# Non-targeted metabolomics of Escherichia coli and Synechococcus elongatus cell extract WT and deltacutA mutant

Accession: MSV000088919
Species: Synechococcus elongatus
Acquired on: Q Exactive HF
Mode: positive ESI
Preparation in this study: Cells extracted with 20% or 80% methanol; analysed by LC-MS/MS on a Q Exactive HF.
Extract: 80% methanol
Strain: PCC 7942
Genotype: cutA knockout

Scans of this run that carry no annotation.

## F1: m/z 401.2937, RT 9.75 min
intense: m/z 74.0970
moderate: m/z 183.1622, 218.1819
faint: m/z 57.0706, 147.1855

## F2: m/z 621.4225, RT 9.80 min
intense: m/z 74.0970, 183.1621
moderate: m/z 147.1856, 185.1589
faint: m/z 223.0546, 316.7252, 441.1741, 538.8900

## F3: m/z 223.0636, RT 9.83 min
intense: m/z 131.0019, 149.0120
moderate: m/z 56.9656, 167.0222, 223.0658
faint: m/z 65.0745, 73.0473, 91.0582, 93.0544, 100.9914, 112.9908, 119.0015, 119.0433, 171.0137, 172.0280, 197.0648, 207.0325, 209.0137

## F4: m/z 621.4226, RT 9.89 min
intense: m/z 74.0970, 183.1622
moderate: m/z 147.1850, 185.1593, 216.7506
faint: m/z 303.3160, 467.3059, 473.2012

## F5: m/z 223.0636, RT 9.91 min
intense: m/z 131.0015, 149.0121
moderate: m/z 56.9654, 167.0225, 223.0660
faint: m/z 73.0477, 84.8770, 91.0578, 98.9755, 100.9912, 112.9916, 119.0022, 171.0141, 172.0283, 190.0372, 197.0656

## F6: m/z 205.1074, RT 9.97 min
intense: m/z 171.0139
moderate: m/z 153.0033, 155.0190, 197.0660
faint: m/z 74.0972, 137.0084, 167.0560, 179.0549, 181.0706, 194.0292, 198.1555

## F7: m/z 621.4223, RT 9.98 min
intense: m/z 74.0970, 183.1622
moderate: m/z 147.1858, 185.1593
faint: m/z 111.9519, 176.2094, 224.2247, 313.0053, 401.6835

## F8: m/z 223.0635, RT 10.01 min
intense: m/z 131.0017, 149.0122
moderate: m/z 56.9655, 105.0335, 167.0223, 209.0114
faint: m/z 73.0474, 91.0578, 98.9754, 100.9911, 112.9911, 116.9855, 172.0280, 197.0667

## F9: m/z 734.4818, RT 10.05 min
intense: m/z 74.0970, 183.1625, 185.1591
moderate: m/z 147.1858, 303.3403
faint: m/z 82.9350, 131.0005, 301.1091, 507.3937, 580.3876, 666.5265

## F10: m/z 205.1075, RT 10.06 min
intense: m/z 171.0139
moderate: m/z 153.0035, 155.0190, 197.0662
faint: m/z 60.0416, 74.0970, 137.0087, 149.0235, 149.1324, 167.0555, 181.0696, 194.0297

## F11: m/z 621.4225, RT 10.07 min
intense: m/z 74.0970, 183.1623
moderate: m/z 147.1851, 185.1593
faint: m/z 57.0706, 106.9953, 223.0451, 511.4152, 528.5363

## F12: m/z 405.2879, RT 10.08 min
intense: m/z 74.0970, 175.0155
moderate: m/z 224.2289, 231.0772
faint: m/z 57.0705, 141.1384

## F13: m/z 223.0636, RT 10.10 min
intense: m/z 131.0015, 149.0121
moderate: m/z 56.9654, 167.0222, 218.1728, 218.1984
faint: m/z 60.0062, 73.0474, 74.0171, 91.0575, 100.9909, 112.9905, 162.2111, 172.0292, 190.0397, 223.0667

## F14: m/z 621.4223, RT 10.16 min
intense: m/z 74.0970, 183.1624
moderate: m/z 147.1858, 185.1599
faint: m/z 77.9896, 79.0733

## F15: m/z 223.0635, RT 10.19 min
intense: m/z 131.0018, 149.0119
moderate: m/z 56.9653, 167.0225, 223.0648
faint: m/z 71.0886, 73.0471, 91.0577, 100.9910, 112.9922, 113.8773, 207.0331, 209.0123

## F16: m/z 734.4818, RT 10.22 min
intense: m/z 74.0970, 183.1619, 185.1590
moderate: m/z 147.1856, 303.3120, 303.3424
faint: m/z 589.9666

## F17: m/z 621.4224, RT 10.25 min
intense: m/z 74.0970, 183.1622
moderate: m/z 147.1849, 185.1593
faint: m/z 333.8928

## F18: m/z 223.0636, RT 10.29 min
intense: m/z 131.0017, 149.0121
moderate: m/z 56.9654, 73.0473, 167.0229, 172.0281
faint: m/z 51.0372, 91.0580, 93.0543, 93.9752, 95.0860, 98.9754, 112.9917, 149.1310, 207.0322, 209.0101, 223.0673

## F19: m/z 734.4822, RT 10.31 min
intense: m/z 74.0970, 183.1625, 185.1599
moderate: m/z 147.1852, 303.3347
faint: m/z 78.9971, 187.0208, 290.9747, 600.8782

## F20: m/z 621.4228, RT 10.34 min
intense: m/z 74.0970, 183.1622
moderate: m/z 147.1856, 185.1591
faint: m/z 200.8277, 303.3080, 303.3396

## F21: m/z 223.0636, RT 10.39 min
intense: m/z 131.0016, 149.0121
moderate: m/z 56.9655, 100.9912, 167.0229, 172.0284, 209.0107
faint: m/z 73.0476, 91.0578, 98.9759, 112.9916, 125.0963, 166.9679, 223.0672

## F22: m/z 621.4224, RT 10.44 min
intense: m/z 74.0970, 183.1622
moderate: m/z 147.1862, 185.1588
faint: m/z 182.2204, 223.0439, 429.8936, 430.7685

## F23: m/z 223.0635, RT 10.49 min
intense: m/z 131.0015, 149.0121
moderate: m/z 56.9654, 73.0471, 167.0222
faint: m/z 91.0580, 112.9911, 119.0020, 172.0283, 207.0316, 223.0652

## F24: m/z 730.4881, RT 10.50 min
intense: m/z 74.0970, 183.1621
moderate: m/z 147.1854, 185.1596
faint: m/z 52.9535, 189.9800, 247.2330, 303.3161, 401.2919, 403.2922, 449.4734, 533.4485, 605.7401, 717.4847

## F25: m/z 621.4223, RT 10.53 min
intense: m/z 74.0970, 183.1622
moderate: m/z 147.1859, 185.1593
faint: m/z 77.0760, 223.0451, 223.0669

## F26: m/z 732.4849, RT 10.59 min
intense: m/z 74.0970, 183.1623, 185.1590
moderate: m/z 147.1862
faint: m/z 292.2268, 403.2923

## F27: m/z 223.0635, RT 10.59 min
intense: m/z 131.0017, 149.0120
moderate: m/z 56.9655, 100.9911, 112.9913, 167.0226, 172.0281
faint: m/z 73.0475, 91.0577, 98.9757, 191.7810, 209.0100, 223.0671

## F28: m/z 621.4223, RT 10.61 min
intense: m/z 74.0970, 183.1621
moderate: m/z 147.1857, 185.1592, 216.7477
faint: m/z 57.9201, 169.1639, 303.3242

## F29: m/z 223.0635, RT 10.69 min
intense: m/z 131.0017, 149.0122
moderate: m/z 56.9655, 91.0577, 100.9911, 167.0223
faint: m/z 73.0474, 95.0861, 112.9913

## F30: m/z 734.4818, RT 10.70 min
intense: m/z 74.0970, 183.1620, 185.1593
moderate: m/z 147.1853
faint: m/z 89.8941, 204.7810, 233.0766, 274.7029, 330.0435, 392.4342

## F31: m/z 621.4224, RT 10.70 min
intense: m/z 74.0970, 183.1622
moderate: m/z 147.1855, 185.1591
faint: m/z 296.1667, 303.0229, 342.7346

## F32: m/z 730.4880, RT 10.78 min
intense: m/z 74.0970, 183.1622
moderate: m/z 147.1855, 185.1591
faint: m/z 82.9087, 100.0502, 145.8499, 221.0143, 221.0356, 292.2289, 379.0018, 403.2937

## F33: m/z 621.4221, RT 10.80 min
intense: m/z 74.0970, 183.1622
moderate: m/z 147.1853, 185.1589, 216.8804
faint: m/z 57.0705, 176.8298, 216.8547, 292.2989, 303.3278, 609.3836

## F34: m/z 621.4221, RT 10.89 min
intense: m/z 74.0970, 183.1621
moderate: m/z 185.1591
faint: m/z 147.1855, 303.3026, 303.3431

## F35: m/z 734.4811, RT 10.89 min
intense: m/z 74.0970, 183.1620, 185.1593
moderate: m/z 147.1860, 219.8405, 676.3552
faint: m/z 73.8982, 77.8752, 368.1549, 391.0011, 597.6232

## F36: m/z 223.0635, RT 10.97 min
intense: m/z 131.0017, 149.0120
moderate: m/z 56.9655, 167.0224, 172.0290
faint: m/z 73.0473, 91.0578, 97.1338, 100.9909, 173.9977, 209.0114

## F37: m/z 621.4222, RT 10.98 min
intense: m/z 74.0970, 183.1622
moderate: m/z 147.1852, 185.1598
faint: m/z 303.3164, 614.4770

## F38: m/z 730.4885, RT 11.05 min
intense: m/z 74.0970, 183.1621
moderate: m/z 147.1856, 185.1589
faint: m/z 58.9801, 72.0148, 173.9707, 198.0516, 220.7514, 292.2267, 303.3181, 401.2902, 497.4439

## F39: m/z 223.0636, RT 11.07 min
intense: m/z 131.0018, 149.0121
moderate: m/z 56.9655, 167.0222, 209.0108
faint: m/z 51.0716, 57.9143, 73.0476, 79.0576, 81.9464, 100.9912, 112.9914, 128.1318, 144.0691, 172.0290, 205.1591

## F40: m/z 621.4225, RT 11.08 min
intense: m/z 74.0970, 183.1623
moderate: m/z 147.1857, 185.1596
faint: m/z 218.1441, 218.1696, 303.3140, 306.0270

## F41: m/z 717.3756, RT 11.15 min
intense: m/z 84.0813
moderate: m/z 531.2383, 559.2327, 591.2593
faint: m/z 427.6974, 485.2324, 515.2429

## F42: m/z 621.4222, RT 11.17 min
intense: m/z 74.0970, 183.1623
moderate: m/z 147.1863, 185.1592
faint: m/z 123.1588, 195.1067, 520.9197

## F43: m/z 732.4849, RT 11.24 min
intense: m/z 74.0970, 183.1623, 185.1591
moderate: m/z 147.1853
faint: m/z 54.9388, 62.9858, 179.8458, 184.1650, 201.1763, 219.9328, 294.2277, 315.3274, 403.2916, 583.6161, 723.8571

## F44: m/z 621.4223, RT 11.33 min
intense: m/z 74.0970, 183.1623
moderate: m/z 147.1856, 185.1591

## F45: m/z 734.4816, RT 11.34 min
intense: m/z 74.0970, 183.1623, 185.1592
moderate: m/z 147.1854
faint: m/z 159.8409, 243.2332, 395.7691

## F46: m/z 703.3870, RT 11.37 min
intense: m/z 703.3875
moderate: m/z 74.0968, 218.1998, 541.3329
faint: m/z 303.3274, 359.1506, 541.4149, 632.7565

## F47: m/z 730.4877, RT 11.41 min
intense: m/z 74.0970, 183.1623
moderate: m/z 147.1853, 185.1594
faint: m/z 292.2307, 401.2953, 500.8403

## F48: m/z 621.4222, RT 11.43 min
intense: m/z 74.0970, 183.1621
moderate: m/z 147.1856, 185.1588
faint: m/z 145.9393, 220.7451

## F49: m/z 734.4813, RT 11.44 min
intense: m/z 74.0970, 183.1624, 185.1594
moderate: m/z 147.1856, 303.3375
faint: m/z 294.2204

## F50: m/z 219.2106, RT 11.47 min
intense: m/z 81.0703, 93.0702, 107.0856, 121.1012, 135.1167, 219.2096
moderate: m/z 57.0704, 67.0547, 69.0704, 79.0546, 83.0857, 95.0856, 109.1012, 119.0844, 123.1170, 137.1322, 149.1331, 203.1426

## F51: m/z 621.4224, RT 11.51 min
intense: m/z 74.0970, 183.1623
moderate: m/z 147.1858, 185.1594
faint: m/z 167.8969, 201.0987, 208.1018, 232.1540, 303.3365, 425.7843, 458.1729

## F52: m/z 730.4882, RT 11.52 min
intense: m/z 74.0969, 183.1622
moderate: m/z 147.1851, 185.1591
faint: m/z 62.0827, 102.9372, 190.1575, 223.0741, 292.2280, 294.2226, 354.7505, 391.2188

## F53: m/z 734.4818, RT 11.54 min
intense: m/z 74.0970, 183.1621, 185.1593
moderate: m/z 147.1853
faint: m/z 114.9766, 339.7143, 386.4374, 461.3559

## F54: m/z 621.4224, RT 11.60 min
intense: m/z 74.0970, 183.1620
moderate: m/z 147.1852, 185.1595, 216.7472
faint: m/z 303.3224

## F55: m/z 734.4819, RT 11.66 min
intense: m/z 74.0970, 183.1623, 185.1588
moderate: m/z 147.1858, 303.3175
faint: m/z 56.9373, 114.9268, 184.1653, 303.3521, 697.0570

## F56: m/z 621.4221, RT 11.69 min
intense: m/z 74.0969, 183.1623
moderate: m/z 147.1851, 185.1591
faint: m/z 57.0705

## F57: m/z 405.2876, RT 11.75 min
intense: m/z 74.0970
moderate: m/z 185.1580, 303.3258
faint: m/z 301.3012, 340.7192

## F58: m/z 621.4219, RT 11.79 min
intense: m/z 74.0970, 183.1622
moderate: m/z 147.1853, 185.1588
faint: m/z 69.0989, 189.9178, 303.3338

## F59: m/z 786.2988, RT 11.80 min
intense: m/z 460.2249, 492.2518, 520.2454, 531.2386, 560.2410, 591.2603
moderate: m/z 459.2116, 461.2321, 473.1971, 485.2320, 486.2375, 487.2145, 505.2180, 515.2410, 516.2502, 519.2371, 559.2360
faint: m/z 445.1988

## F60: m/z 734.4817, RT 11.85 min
intense: m/z 74.0970, 183.1622, 185.1592
moderate: m/z 147.1858, 303.3143
faint: m/z 79.0925, 164.9154, 184.1654, 457.4287

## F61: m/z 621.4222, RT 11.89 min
intense: m/z 74.0970, 183.1624
moderate: m/z 147.1849, 185.1597
faint: m/z 124.8500, 136.9603, 230.2717, 303.3369

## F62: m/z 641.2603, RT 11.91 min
intense: m/z 571.2532, 581.2387, 599.2477
moderate: m/z 511.2396, 515.2679, 539.2280, 543.2584
faint: m/z 253.1694, 261.1374, 437.1968, 483.2422, 495.2397, 500.2414, 521.2152, 526.2130, 528.2305, 553.2482, 567.2212

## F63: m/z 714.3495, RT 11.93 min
intense: m/z 581.2388, 599.2499
moderate: m/z 219.0898, 511.2307, 515.2648, 539.2252, 571.2573
faint: m/z 65.0783, 153.0408, 253.1684, 265.9023, 325.1003, 364.6513, 483.2392

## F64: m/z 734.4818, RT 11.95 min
intense: m/z 74.0970, 183.1621, 185.1586
moderate: m/z 147.1855, 218.1636
faint: m/z 115.0120, 288.0136, 294.2270, 295.8202

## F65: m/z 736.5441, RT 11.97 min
intense: m/z 74.0970
moderate: m/z 57.0705, 185.1590, 495.2639
faint: m/z 222.8329, 222.8538, 439.2010, 551.3269

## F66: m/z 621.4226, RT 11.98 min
intense: m/z 74.0970, 183.1623
moderate: m/z 185.1591
faint: m/z 147.1858, 220.0518, 303.3197

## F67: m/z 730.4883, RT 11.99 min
intense: m/z 74.0970, 183.1623
moderate: m/z 147.1855, 185.1591, 218.0224
faint: m/z 51.9815, 146.0696, 292.2273, 303.3382, 336.0478, 401.2958, 473.4995, 562.2628

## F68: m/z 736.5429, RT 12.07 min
intense: m/z 74.0970
moderate: m/z 57.0707, 495.2638
faint: m/z 185.1591, 303.3204, 439.2052, 551.3276, 607.3865

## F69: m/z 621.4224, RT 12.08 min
intense: m/z 74.0970, 183.1621
moderate: m/z 147.1853, 185.1596
faint: m/z 98.1246, 107.8716, 354.8133, 376.0465, 475.1111

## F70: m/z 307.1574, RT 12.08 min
intense: m/z 213.0070, 214.9856, 229.0016
moderate: m/z 197.0114, 198.9905, 218.1626, 218.1887, 225.0431, 232.9956, 239.0579, 241.0374, 247.0123, 255.0534, 257.0319, 307.1581
faint: m/z 80.9482, 196.9752, 303.3194

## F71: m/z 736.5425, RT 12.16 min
intense: m/z 74.0970
moderate: m/z 57.0707
faint: m/z 52.9400, 185.1597, 248.2313, 316.9237, 383.1403, 420.4839, 439.2033, 495.2670, 551.3317, 552.2321, 575.3369, 607.3898, 655.1042

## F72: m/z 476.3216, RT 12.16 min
intense: m/z 74.0970
moderate: m/z 57.0706
faint: m/z 91.0412, 139.0153

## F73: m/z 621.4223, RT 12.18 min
intense: m/z 74.0970, 183.1623
moderate: m/z 147.1857, 185.1596
faint: m/z 303.3311, 409.6879

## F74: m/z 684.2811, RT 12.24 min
intense: m/z 640.2913, 684.2815
moderate: m/z 388.1996, 421.2381, 537.2469, 552.2307, 666.2734
faint: m/z 115.8529, 144.0042, 303.3408, 372.1701, 465.2173, 524.2416, 638.2684
